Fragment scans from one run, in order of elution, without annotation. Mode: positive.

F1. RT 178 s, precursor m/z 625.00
'84.959' '15';
'127.039' '25';
'145.050' '10';
'159.066' '20';
'166.123' '11';
'184.133' '13';
'201.046' '14';
'202.145' '11';
'213.066' '16';
'245.100' '17';
'249.087' '14';
'251.102' '16';
'279.095' '20';
'303.141' '19';
'307.103' '16';
'391.157' '100';
'392.160' '14';
'393.249' '12'

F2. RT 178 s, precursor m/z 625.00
'84.960' '12';
'127.040' '19';
'145.050' '8';
'159.066' '14';
'166.123' '14';
'184.134' '16';
'201.047' '13';
'202.145' '12';
'213.067' '13';
'245.100' '18';
'249.088' '11';
'251.102' '13';
'279.094' '16';
'303.141' '13';
'307.103' '11';
'391.158' '100';
'392.162' '14';
'393.247' '12'

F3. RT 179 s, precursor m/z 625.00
'84.960' '9';
'127.039' '14';
'159.064' '9';
'166.123' '13';
'184.133' '14';
'201.047' '11';
'202.144' '12';
'213.066' '11';
'245.100' '19';
'249.087' '8';
'251.103' '9';
'279.094' '13';
'281.147' '8';
'303.141' '8';
'307.102' '8';
'391.157' '100';
'392.161' '16';
'393.247' '9'

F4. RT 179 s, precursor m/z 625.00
'84.961' '9';
'127.039' '12';
'159.065' '9';
'166.124' '12';
'184.133' '14';
'201.047' '11';
'202.143' '11';
'213.066' '9';
'245.100' '16';
'249.087' '7';
'251.102' '9';
'279.094' '12';
'281.147' '9';
'307.102' '9';
'319.137' '6';
'391.157' '100';
'392.161' '15';
'393.247' '9'

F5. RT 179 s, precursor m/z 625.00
'84.960' '8';
'127.039' '11';
'145.050' '7';
'159.065' '9';
'166.123' '7';
'184.134' '10';
'201.047' '10';
'202.144' '7';
'213.067' '10';
'245.100' '18';
'249.088' '8';
'251.102' '11';
'279.094' '10';
'281.148' '12';
'307.101' '8';
'391.157' '100';
'392.160' '15';
'393.248' '10'

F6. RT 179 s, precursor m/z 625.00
'84.960' '10';
'127.040' '17';
'159.065' '11';
'184.135' '9';
'195.066' '9';
'201.047' '12';
'213.067' '12';
'245.100' '18';
'249.087' '10';
'251.101' '14';
'279.094' '11';
'281.148' '15';
'307.104' '11';
'319.137' '9';
'391.157' '100';
'392.160' '12';
'393.248' '15';
'499.143' '7'

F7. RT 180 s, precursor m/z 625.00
'84.960' '18';
'127.039' '24';
'145.050' '12';
'159.065' '20';
'195.065' '12';
'201.046' '14';
'213.066' '21';
'245.100' '18';
'249.088' '16';
'251.103' '23';
'279.094' '17';
'281.147' '18';
'307.102' '17';
'319.137' '14';
'391.157' '100';
'392.160' '15';
'393.247' '24';
'499.144' '13'

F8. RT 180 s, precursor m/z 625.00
'84.960' '28';
'127.040' '44';
'141.056' '19';
'145.051' '22';
'159.065' '30';
'195.066' '20';
'201.048' '30';
'213.066' '38';
'249.087' '29';
'251.102' '46';
'279.094' '29';
'281.146' '18';
'305.157' '19';
'307.102' '24';
'319.136' '26';
'391.158' '100';
'393.247' '50';
'499.143' '34'

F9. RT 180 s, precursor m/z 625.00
'84.960' '55';
'127.039' '75';
'141.056' '33';
'145.051' '45';
'159.065' '54';
'201.048' '47';
'213.066' '64';
'249.087' '58';
'251.102' '93';
'279.093' '58';
'305.157' '42';
'307.102' '56';
'319.136' '57';
'321.119' '32';
'391.157' '92';
'393.247' '91';
'411.139' '34';
'499.143' '100'

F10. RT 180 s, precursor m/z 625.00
'84.960' '35';
'127.039' '48';
'141.055' '19';
'145.050' '26';
'159.065' '34';
'201.047' '30';
'213.067' '44';
'249.088' '37';
'251.103' '63';
'279.094' '38';
'305.158' '27';
'307.102' '34';
'319.137' '34';
'321.119' '20';
'391.158' '25';
'393.247' '61';
'411.138' '21';
'499.142' '100'

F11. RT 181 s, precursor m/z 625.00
'84.960' '26';
'127.039' '29';
'141.055' '12';
'145.051' '18';
'159.066' '23';
'201.048' '18';
'213.066' '27';
'249.088' '25';
'251.102' '46';
'279.093' '21';
'305.158' '24';
'307.102' '21';
'319.137' '24';
'393.247' '41';
'411.139' '15';
'499.142' '100';
'500.146' '20';
'549.266' '15'

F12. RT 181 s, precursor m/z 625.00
'84.960' '23';
'127.039' '32';
'145.050' '16';
'159.065' '23';
'201.048' '21';
'213.067' '29';
'249.086' '25';
'251.102' '43';
'279.094' '22';
'305.157' '26';
'307.102' '21';
'319.137' '28';
'393.247' '40';
'411.140' '16';
'499.142' '100';
'500.146' '16';
'549.266' '22';
'613.199' '14'

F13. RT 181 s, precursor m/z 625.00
'84.960' '28';
'127.039' '41';
'145.050' '23';
'159.065' '28';
'201.047' '28';
'213.067' '41';
'249.087' '31';
'251.102' '58';
'279.095' '29';
'305.158' '43';
'307.102' '24';
'319.137' '40';
'321.120' '19';
'393.248' '54';
'411.140' '19';
'499.143' '100';
'500.146' '17';
'549.266' '39'

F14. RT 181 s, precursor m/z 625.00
'84.960' '43';
'108.045' '26';
'126.056' '24';
'127.039' '62';
'145.050' '34';
'159.065' '43';
'201.047' '43';
'213.067' '69';
'249.088' '48';
'251.102' '100';
'279.094' '43';
'305.157' '66';
'307.103' '43';
'319.137' '67';
'393.248' '88';
'411.140' '31';
'499.143' '98';
'549.265' '72'

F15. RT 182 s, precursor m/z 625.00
'84.960' '37';
'108.044' '28';
'126.055' '26';
'127.039' '59';
'145.051' '35';
'159.066' '43';
'201.047' '32';
'213.067' '68';
'249.086' '43';
'251.102' '100';
'279.094' '37';
'305.158' '74';
'307.102' '40';
'319.136' '64';
'393.247' '88';
'411.141' '27';
'499.143' '47';
'549.265' '76'

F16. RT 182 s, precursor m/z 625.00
'81.035' '21';
'84.960' '35';
'108.045' '25';
'126.055' '24';
'127.040' '45';
'145.050' '28';
'159.065' '32';
'201.047' '30';
'213.066' '54';
'249.088' '44';
'251.102' '100';
'279.095' '30';
'305.157' '75';
'307.102' '34';
'319.136' '58';
'393.247' '75';
'411.139' '24';
'549.266' '57'

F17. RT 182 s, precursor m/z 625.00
'84.960' '37';
'108.046' '27';
'126.055' '23';
'127.040' '46';
'145.050' '25';
'159.065' '37';
'201.047' '27';
'213.066' '54';
'249.087' '43';
'251.102' '100';
'279.093' '31';
'305.158' '80';
'307.103' '37';
'319.136' '64';
'393.247' '72';
'411.140' '25';
'413.155' '23';
'549.266' '45'

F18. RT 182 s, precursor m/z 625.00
'84.960' '32';
'108.045' '27';
'127.039' '36';
'145.050' '21';
'159.065' '30';
'201.047' '26';
'213.066' '46';
'249.088' '35';
'251.103' '100';
'279.094' '30';
'305.157' '84';
'307.102' '32';
'319.137' '66';
'321.119' '20';
'393.248' '69';
'411.138' '24';
'413.156' '19';
'549.266' '25'

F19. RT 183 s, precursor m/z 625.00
'84.960' '31';
'108.045' '25';
'126.056' '26';
'127.039' '42';
'145.050' '26';
'159.064' '29';
'201.047' '30';
'213.067' '46';
'249.087' '39';
'251.103' '93';
'279.094' '33';
'305.157' '100';
'307.102' '34';
'319.136' '79';
'393.247' '62';
'411.140' '22';
'435.138' '20';
'503.261' '23'

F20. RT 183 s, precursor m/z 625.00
'84.960' '27';
'108.045' '27';
'126.055' '28';
'127.040' '42';
'159.065' '25';
'201.047' '28';
'213.067' '40';
'249.088' '41';
'251.103' '93';
'279.095' '34';
'305.157' '100';
'307.103' '32';
'319.137' '89';
'393.247' '56';
'411.141' '25';
'413.157' '20';
'435.137' '21';
'503.261' '21'

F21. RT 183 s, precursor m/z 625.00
'84.960' '27';
'108.045' '28';
'126.056' '25';
'127.039' '35';
'130.051' '21';
'159.065' '22';
'201.048' '23';
'213.067' '34';
'226.144' '18';
'249.087' '39';
'251.103' '80';
'279.093' '24';
'305.158' '100';
'307.102' '27';
'319.137' '77';
'393.247' '48';
'411.139' '19';
'435.138' '18'

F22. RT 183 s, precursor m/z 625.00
'81.034' '20';
'84.960' '23';
'108.045' '29';
'126.056' '26';
'127.040' '33';
'130.050' '20';
'159.066' '22';
'201.047' '20';
'213.067' '34';
'249.087' '32';
'251.102' '82';
'279.094' '23';
'305.157' '100';
'307.103' '22';
'309.098' '22';
'319.136' '61';
'393.247' '39';
'435.139' '19'

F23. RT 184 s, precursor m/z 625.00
'80.050' '19';
'81.034' '19';
'84.960' '20';
'108.044' '31';
'126.055' '23';
'127.040' '28';
'159.066' '18';
'201.048' '18';
'213.066' '27';
'226.145' '20';
'249.087' '31';
'251.102' '71';
'279.094' '21';
'305.157' '100';
'307.102' '23';
'309.098' '28';
'319.136' '39';
'393.247' '31'

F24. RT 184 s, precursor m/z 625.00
'80.050' '16';
'81.034' '17';
'84.959' '17';
'108.045' '28';
'126.056' '20';
'127.040' '22';
'159.065' '16';
'213.067' '27';
'226.144' '15';
'249.087' '26';
'251.102' '60';
'279.093' '15';
'305.158' '100';
'307.101' '15';
'309.098' '29';
'319.136' '25';
'393.247' '28';
'411.141' '16'

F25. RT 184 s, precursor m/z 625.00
'80.050' '17';
'81.034' '20';
'84.960' '15';
'108.045' '32';
'126.055' '21';
'127.040' '22';
'159.065' '15';
'201.047' '15';
'213.067' '21';
'249.087' '27';
'251.102' '56';
'279.094' '16';
'305.157' '100';
'307.102' '16';
'309.097' '25';
'319.137' '20';
'393.249' '25';
'411.140' '15'

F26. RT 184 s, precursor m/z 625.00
'80.050' '15';
'81.034' '18';
'84.960' '15';
'108.045' '31';
'126.055' '19';
'127.039' '19';
'159.065' '14';
'201.048' '13';
'213.067' '23';
'249.087' '26';
'251.103' '49';
'305.158' '100';
'307.103' '14';
'309.098' '15';
'319.138' '15';
'393.247' '23';
'411.140' '14';
'435.138' '14'

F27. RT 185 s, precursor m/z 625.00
'80.050' '17';
'81.034' '19';
'84.960' '14';
'108.044' '33';
'126.055' '20';
'127.039' '19';
'130.050' '16';
'201.047' '11';
'213.067' '21';
'249.087' '24';
'251.102' '46';
'279.094' '13';
'305.157' '100';
'307.102' '14';
'319.136' '15';
'393.247' '19';
'411.140' '14';
'435.138' '13'

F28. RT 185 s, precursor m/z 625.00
'80.050' '16';
'81.034' '16';
'84.960' '11';
'108.045' '31';
'126.056' '21';
'127.039' '15';
'130.051' '18';
'201.048' '11';
'213.067' '18';
'249.087' '21';
'251.102' '43';
'305.158' '100';
'306.162' '12';
'307.102' '11';
'319.138' '14';
'393.248' '18';
'411.139' '12';
'435.137' '16'

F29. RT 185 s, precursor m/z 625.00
'80.050' '18';
'81.034' '20';
'84.045' '12';
'84.960' '13';
'108.044' '30';
'126.055' '23';
'127.039' '15';
'130.051' '23';
'213.067' '17';
'249.087' '20';
'251.103' '46';
'279.095' '15';
'305.157' '100';
'306.162' '12';
'307.103' '14';
'319.137' '16';
'393.248' '17';
'435.138' '16'

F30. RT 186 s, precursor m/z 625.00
'80.050' '20';
'81.034' '20';
'84.045' '12';
'84.960' '11';
'108.044' '32';
'126.055' '21';
'127.039' '13';
'130.051' '21';
'213.066' '14';
'249.087' '23';
'251.102' '47';
'305.157' '100';
'306.161' '12';
'307.102' '12';
'319.137' '18';
'393.247' '17';
'411.140' '12';
'435.138' '15'

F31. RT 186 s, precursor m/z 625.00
'80.050' '21';
'81.034' '18';
'84.960' '12';
'108.045' '31';
'126.055' '20';
'127.039' '14';
'130.051' '18';
'213.067' '13';
'249.087' '23';
'251.103' '44';
'279.094' '11';
'305.157' '100';
'319.136' '15';
'393.249' '18';
'411.140' '13';
'420.224' '12';
'435.137' '14';
'495.234' '14'

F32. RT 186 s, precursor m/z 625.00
'80.050' '18';
'81.034' '17';
'84.960' '11';
'108.044' '31';
'126.054' '17';
'127.040' '13';
'130.050' '11';
'249.087' '22';
'251.103' '41';
'305.157' '100';
'306.161' '11';
'307.101' '11';
'319.137' '14';
'393.246' '18';
'411.139' '12';
'420.223' '14';
'435.137' '15';
'495.234' '17'

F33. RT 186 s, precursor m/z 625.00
'80.050' '19';
'81.034' '17';
'84.960' '10';
'108.045' '29';
'126.055' '17';
'127.039' '12';
'138.066' '10';
'249.087' '23';
'251.103' '35';
'279.095' '10';
'305.158' '100';
'306.161' '11';
'319.137' '15';
'393.248' '18';
'411.141' '14';
'420.222' '12';
'435.137' '14';
'495.235' '16'

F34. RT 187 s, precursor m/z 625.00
'80.050' '19';
'81.034' '18';
'84.960' '9';
'108.045' '31';
'126.055' '16';
'127.040' '13';
'138.066' '12';
'249.087' '22';
'251.102' '34';
'279.094' '10';
'305.158' '100';
'306.161' '12';
'307.102' '10';
'319.137' '10';
'393.247' '21';
'411.141' '12';
'435.138' '17';
'495.234' '10'

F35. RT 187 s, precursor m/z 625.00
'80.050' '18';
'81.034' '17';
'84.960' '9';
'108.045' '30';
'126.055' '16';
'127.040' '14';
'138.066' '11';
'201.047' '9';
'249.087' '21';
'251.102' '36';
'279.093' '8';
'305.157' '100';
'306.161' '13';
'307.102' '9';
'319.137' '10';
'393.246' '22';
'411.140' '12';
'435.138' '18'

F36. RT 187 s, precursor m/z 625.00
'80.050' '17';
'81.034' '17';
'84.960' '8';
'108.045' '29';
'126.055' '14';
'127.040' '11';
'138.066' '11';
'201.048' '8';
'249.087' '18';
'251.102' '35';
'279.095' '9';
'305.157' '100';
'306.161' '11';
'307.102' '9';
'319.137' '13';
'393.247' '23';
'411.140' '12';
'435.139' '18'

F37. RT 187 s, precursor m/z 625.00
'80.050' '17';
'81.034' '18';
'84.960' '8';
'108.045' '30';
'126.055' '15';
'127.039' '11';
'138.067' '12';
'208.133' '8';
'249.087' '21';
'251.102' '37';
'279.094' '8';
'305.157' '100';
'306.161' '12';
'307.102' '9';
'319.136' '19';
'393.247' '24';
'411.140' '11';
'435.137' '18'

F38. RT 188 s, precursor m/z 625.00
'80.050' '19';
'81.034' '16';
'84.960' '9';
'108.045' '32';
'126.055' '15';
'127.039' '11';
'138.065' '10';
'201.048' '9';
'249.087' '21';
'251.103' '41';
'279.094' '8';
'305.157' '100';
'306.161' '12';
'307.102' '9';
'319.137' '25';
'393.247' '26';
'411.140' '14';
'435.138' '19'

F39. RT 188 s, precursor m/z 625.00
'80.050' '17';
'81.034' '15';
'84.960' '8';
'108.044' '28';
'126.055' '15';
'127.039' '10';
'130.159' '7';
'138.066' '9';
'249.087' '23';
'251.102' '35';
'279.094' '7';
'305.157' '100';
'306.161' '10';
'307.102' '8';
'319.137' '25';
'393.247' '30';
'411.140' '13';
'435.137' '17'

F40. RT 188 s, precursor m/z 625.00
'80.050' '14';
'81.034' '14';
'84.960' '6';
'108.045' '23';
'126.055' '12';
'127.039' '8';
'138.066' '7';
'201.049' '6';
'249.087' '21';
'251.102' '29';
'279.093' '6';
'305.157' '100';
'306.160' '11';
'307.101' '6';
'319.136' '17';
'393.247' '30';
'411.139' '10';
'435.136' '14'

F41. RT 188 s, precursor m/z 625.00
'80.050' '10';
'81.034' '9';
'84.960' '4';
'108.045' '17';
'126.055' '8';
'127.039' '5';
'138.066' '6';
'208.133' '4';
'249.087' '14';
'251.102' '21';
'305.157' '100';
'306.160' '12';
'307.102' '5';
'319.136' '8';
'393.247' '28';
'394.250' '5';
'411.140' '8';
'435.138' '11'

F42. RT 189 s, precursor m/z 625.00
'80.050' '8';
'81.034' '7';
'84.960' '3';
'108.044' '12';
'126.056' '7';
'127.039' '4';
'138.066' '6';
'249.087' '11';
'251.102' '17';
'305.157' '100';
'306.161' '13';
'307.102' '3';
'319.135' '3';
'321.122' '3';
'393.247' '28';
'394.250' '5';
'411.140' '5';
'435.138' '9'

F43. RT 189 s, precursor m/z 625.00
'80.050' '7';
'81.034' '6';
'84.960' '3';
'108.045' '12';
'126.055' '6';
'127.040' '4';
'138.066' '7';
'195.088' '3';
'249.087' '11';
'251.103' '19';
'305.158' '100';
'306.161' '13';
'321.122' '3';
'393.247' '27';
'394.250' '5';
'411.141' '5';
'435.138' '9'

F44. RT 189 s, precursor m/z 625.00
'80.050' '10';
'81.034' '9';
'84.960' '4';
'108.045' '17';
'126.055' '9';
'127.039' '5';
'138.066' '10';
'195.088' '5';
'249.087' '13';
'251.103' '29';
'279.095' '4';
'305.157' '100';
'306.161' '12';
'307.102' '4';
'393.247' '32';
'394.251' '6';
'411.140' '6';
'435.137' '17'

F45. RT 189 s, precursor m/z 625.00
'80.050' '21';
'81.034' '18';
'84.960' '7';
'108.045' '33';
'126.055' '16';
'127.039' '8';
'138.066' '15';
'195.088' '7';
'215.081' '8';
'233.093' '9';
'249.088' '21';
'251.103' '54';
'305.157' '100';
'306.161' '12';
'393.248' '45';
'394.250' '8';
'411.139' '10';
'435.137' '37'

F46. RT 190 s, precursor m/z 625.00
'80.050' '46';
'81.034' '44';
'83.086' '13';
'108.045' '77';
'126.055' '38';
'127.039' '13';
'138.066' '18';
'208.134' '16';
'215.082' '16';
'233.093' '17';
'249.087' '38';
'251.103' '100';
'264.143' '12';
'305.158' '94';
'393.248' '81';
'394.251' '14';
'411.140' '20';
'435.137' '68'

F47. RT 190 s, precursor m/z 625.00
'80.050' '62';
'81.034' '55';
'83.085' '14';
'108.045' '100';
'109.029' '12';
'126.055' '48';
'127.039' '13';
'208.133' '19';
'215.082' '17';
'233.092' '18';
'249.087' '43';
'251.102' '99';
'279.094' '12';
'305.157' '44';
'393.247' '100';
'394.250' '19';
'411.140' '22';
'435.137' '63'

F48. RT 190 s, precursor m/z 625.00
'80.050' '60';
'81.034' '54';
'83.086' '16';
'108.045' '100';
'109.029' '10';
'126.055' '51';
'127.040' '11';
'208.133' '18';
'215.083' '12';
'233.092' '13';
'249.087' '38';
'251.103' '79';
'252.106' '9';
'305.158' '15';
'393.247' '96';
'394.251' '20';
'411.140' '19';
'435.137' '41'

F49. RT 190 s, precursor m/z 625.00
'80.050' '58';
'81.034' '53';
'83.086' '15';
'108.045' '100';
'109.030' '11';
'126.055' '45';
'127.041' '11';
'208.134' '20';
'215.082' '10';
'233.092' '11';
'249.087' '37';
'251.102' '74';
'252.105' '10';
'307.103' '9';
'393.247' '94';
'394.249' '19';
'411.139' '17';
'435.137' '31'

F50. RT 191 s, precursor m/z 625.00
'80.050' '60';
'81.034' '53';
'83.086' '17';
'84.959' '11';
'108.044' '100';
'109.029' '11';
'126.055' '49';
'127.039' '12';
'208.133' '20';
'233.093' '11';
'249.087' '45';
'251.102' '79';
'252.106' '11';
'393.247' '90';
'394.250' '17';
'411.139' '21';
'413.156' '12';
'435.137' '26'

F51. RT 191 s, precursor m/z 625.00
'80.050' '56';
'81.034' '52';
'83.086' '14';
'84.960' '14';
'108.045' '95';
'126.055' '46';
'127.040' '21';
'201.047' '15';
'208.133' '20';
'249.087' '58';
'251.102' '100';
'307.101' '14';
'393.247' '79';
'394.249' '15';
'411.140' '26';
'413.155' '17';
'433.125' '13';
'435.139' '20'

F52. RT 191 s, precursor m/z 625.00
'80.049' '34';
'81.034' '32';
'84.960' '16';
'108.045' '58';
'126.055' '29';
'127.040' '18';
'201.048' '11';
'208.134' '12';
'249.087' '60';
'251.103' '100';
'252.107' '12';
'279.094' '13';
'307.101' '13';
'393.248' '53';
'411.140' '23';
'413.155' '19';
'433.125' '17';
'435.138' '12'

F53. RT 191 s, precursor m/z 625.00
'80.050' '18';
'81.034' '17';
'84.960' '14';
'108.045' '30';
'120.081' '12';
'126.056' '16';
'127.040' '18';
'145.050' '11';
'201.048' '12';
'249.087' '63';
'251.103' '100';
'252.107' '13';
'279.095' '11';
'307.102' '13';
'393.247' '28';
'411.140' '25';
'413.156' '20';
'433.123' '19'

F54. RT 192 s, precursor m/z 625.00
'84.960' '16';
'108.045' '17';
'126.056' '11';
'127.039' '16';
'145.050' '11';
'189.067' '12';
'201.047' '13';
'231.077' '11';
'249.087' '72';
'251.103' '100';
'252.106' '12';
'279.093' '12';
'307.101' '12';
'393.247' '16';
'411.140' '26';
'413.156' '19';
'433.124' '21';
'532.239' '12'

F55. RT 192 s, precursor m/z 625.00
'84.960' '14';
'127.039' '17';
'145.049' '12';
'189.066' '14';
'201.047' '12';
'213.066' '10';
'231.078' '14';
'249.087' '78';
'250.091' '10';
'251.102' '100';
'252.105' '12';
'279.093' '12';
'307.100' '13';
'393.247' '12';
'411.139' '29';
'413.155' '17';
'433.124' '29';
'532.238' '15'

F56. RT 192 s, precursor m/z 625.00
'84.960' '19';
'120.082' '13';
'127.039' '20';
'145.050' '13';
'189.066' '17';
'201.048' '16';
'213.066' '13';
'231.077' '18';
'249.087' '100';
'250.091' '12';
'251.102' '93';
'279.095' '17';
'307.101' '18';
'393.247' '14';
'411.139' '38';
'413.156' '18';
'433.123' '38';
'532.239' '24'

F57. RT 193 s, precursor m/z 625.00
'84.960' '16';
'127.040' '21';
'145.049' '13';
'159.065' '12';
'189.067' '15';
'201.048' '14';
'213.067' '13';
'231.078' '18';
'249.087' '100';
'250.090' '13';
'251.102' '70';
'279.093' '14';
'307.102' '16';
'393.246' '11';
'411.140' '33';
'413.154' '12';
'433.124' '37';
'532.238' '23'

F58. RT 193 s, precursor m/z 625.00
'84.960' '18';
'120.080' '9';
'127.039' '21';
'145.050' '14';
'159.065' '12';
'189.066' '17';
'201.047' '16';
'213.065' '14';
'231.078' '16';
'249.087' '100';
'250.091' '12';
'251.102' '49';
'279.094' '19';
'307.102' '18';
'393.247' '11';
'411.139' '34';
'433.123' '35';
'532.238' '25'

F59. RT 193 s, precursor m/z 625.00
'84.960' '18';
'127.040' '22';
'145.049' '13';
'159.064' '11';
'169.076' '9';
'189.066' '13';
'201.047' '14';
'213.065' '13';
'231.077' '16';
'249.087' '100';
'250.090' '11';
'251.102' '31';
'279.094' '16';
'307.102' '16';
'393.247' '10';
'411.140' '33';
'433.123' '36';
'532.239' '19'

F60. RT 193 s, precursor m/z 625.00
'84.960' '21';
'127.040' '22';
'145.050' '13';
'159.064' '12';
'169.076' '12';
'189.066' '13';
'201.047' '18';
'213.066' '12';
'231.077' '17';
'249.087' '100';
'250.090' '12';
'251.102' '22';
'279.094' '17';
'307.100' '14';
'393.246' '12';
'411.139' '30';
'433.123' '36';
'532.238' '18'

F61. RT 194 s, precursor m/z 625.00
'84.960' '21';
'127.039' '21';
'145.049' '12';
'159.064' '11';
'169.076' '12';
'189.065' '17';
'201.048' '14';
'231.077' '15';
'249.087' '100';
'250.090' '11';
'251.102' '15';
'279.094' '15';
'307.103' '14';
'380.216' '13';
'393.247' '13';
'411.140' '29';
'433.122' '45';
'532.239' '19'

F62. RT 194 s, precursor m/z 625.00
'84.960' '19';
'127.039' '19';
'145.050' '12';
'159.066' '11';
'169.077' '12';
'189.066' '17';
'201.047' '17';
'231.078' '14';
'249.088' '100';
'250.091' '12';
'251.101' '14';
'279.094' '18';
'307.102' '14';
'380.217' '11';
'393.246' '12';
'411.141' '26';
'433.123' '51';
'532.239' '19'

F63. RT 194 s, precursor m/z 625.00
'84.960' '19';
'112.041' '14';
'127.040' '21';
'159.065' '12';
'169.076' '14';
'189.066' '20';
'201.047' '18';
'231.078' '15';
'249.087' '100';
'250.092' '12';
'251.099' '11';
'279.093' '20';
'307.102' '15';
'392.214' '11';
'393.246' '14';
'411.139' '29';
'433.123' '56';
'532.239' '22'

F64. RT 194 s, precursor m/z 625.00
'84.960' '20';
'112.039' '14';
'127.040' '20';
'145.051' '12';
'159.064' '10';
'169.076' '12';
'189.067' '18';
'201.046' '12';
'231.077' '15';
'249.087' '100';
'250.090' '14';
'251.101' '10';
'279.093' '17';
'307.102' '16';
'393.247' '13';
'411.140' '31';
'433.122' '46';
'532.239' '20'

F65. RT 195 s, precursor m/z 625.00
'84.960' '20';
'112.040' '16';
'127.040' '19';
'145.049' '13';
'159.065' '10';
'169.076' '13';
'189.066' '18';
'201.047' '17';
'231.077' '16';
'249.087' '100';
'251.101' '11';
'279.093' '15';
'307.102' '15';
'363.162' '11';
'393.246' '16';
'411.139' '31';
'433.123' '43';
'532.239' '23'

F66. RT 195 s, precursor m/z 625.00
'84.960' '21';
'112.039' '15';
'127.040' '21';
'145.051' '12';
'159.066' '12';
'169.077' '12';
'189.066' '18';
'201.048' '16';
'213.067' '11';
'231.077' '16';
'249.087' '100';
'279.094' '18';
'307.102' '16';
'363.164' '14';
'393.248' '17';
'411.140' '33';
'433.122' '37';
'532.240' '26'

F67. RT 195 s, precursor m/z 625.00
'84.960' '21';
'112.040' '14';
'127.039' '21';
'145.049' '14';
'169.075' '13';
'189.067' '19';
'201.048' '19';
'213.066' '14';
'231.077' '18';
'249.087' '100';
'279.094' '16';
'307.103' '17';
'363.164' '17';
'380.216' '14';
'393.246' '24';
'411.140' '34';
'433.124' '39';
'532.239' '33'

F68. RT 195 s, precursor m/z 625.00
'84.960' '25';
'127.040' '24';
'145.050' '13';
'159.064' '16';
'169.076' '13';
'189.067' '19';
'201.047' '20';
'213.063' '13';
'231.077' '18';
'249.087' '100';
'279.095' '21';
'307.101' '16';
'363.162' '18';
'380.217' '16';
'393.247' '26';
'411.140' '30';
'433.123' '36';
'532.240' '33'

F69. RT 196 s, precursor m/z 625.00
'84.960' '26';
'127.040' '21';
'145.050' '13';
'159.065' '15';
'169.076' '15';
'189.065' '19';
'201.048' '21';
'213.065' '13';
'231.079' '22';
'249.087' '100';
'279.093' '20';
'307.101' '16';
'363.162' '20';
'380.216' '13';
'393.247' '28';
'411.140' '30';
'433.123' '36';
'532.239' '38'

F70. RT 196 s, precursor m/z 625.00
'84.960' '22';
'127.039' '22';
'145.050' '15';
'159.064' '14';
'169.077' '16';
'189.066' '22';
'201.047' '17';
'213.065' '14';
'231.078' '25';
'249.087' '100';
'250.090' '12';
'279.094' '21';
'307.102' '18';
'363.163' '21';
'393.246' '28';
'411.140' '32';
'433.123' '43';
'532.240' '50'

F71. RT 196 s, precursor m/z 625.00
'84.960' '19';
'127.039' '16';
'145.050' '12';
'169.076' '16';
'189.066' '21';
'201.048' '13';
'213.067' '13';
'231.077' '23';
'249.088' '100';
'250.091' '13';
'279.094' '11';
'307.102' '13';
'363.162' '15';
'393.247' '24';
'411.140' '29';
'433.123' '41';
'532.240' '60';
'533.244' '12'

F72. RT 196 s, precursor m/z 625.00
'84.960' '14';
'127.040' '17';
'169.077' '18';
'189.066' '25';
'201.047' '12';
'213.066' '11';
'231.077' '27';
'249.087' '100';
'250.090' '15';
'251.097' '11';
'279.094' '11';
'307.101' '11';
'363.162' '15';
'393.247' '26';
'411.139' '27';
'433.123' '48';
'532.239' '71';
'533.243' '16'

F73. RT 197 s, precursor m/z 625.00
'84.961' '12';
'127.039' '12';
'169.076' '17';
'189.066' '23';
'208.134' '10';
'213.065' '10';
'231.077' '29';
'249.087' '100';
'250.090' '13';
'251.097' '12';
'279.095' '11';
'307.101' '10';
'363.163' '14';
'393.247' '35';
'411.139' '30';
'433.122' '47';
'532.239' '72';
'533.243' '16'

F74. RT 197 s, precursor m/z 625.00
'84.960' '14';
'127.039' '14';
'169.076' '14';
'189.066' '24';
'201.047' '11';
'213.065' '12';
'231.077' '31';
'249.087' '100';
'250.090' '14';
'251.094' '9';
'307.101' '10';
'363.163' '18';
'393.247' '58';
'394.250' '10';
'411.140' '33';
'433.123' '43';
'532.239' '64';
'533.243' '15'

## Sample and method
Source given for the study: cover crops
Study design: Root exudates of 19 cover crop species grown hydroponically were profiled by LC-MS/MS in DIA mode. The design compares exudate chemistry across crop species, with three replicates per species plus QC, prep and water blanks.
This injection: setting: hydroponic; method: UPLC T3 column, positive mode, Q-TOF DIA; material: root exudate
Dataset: CoverCrop RootExudates LCMS/MS DIA
Accession: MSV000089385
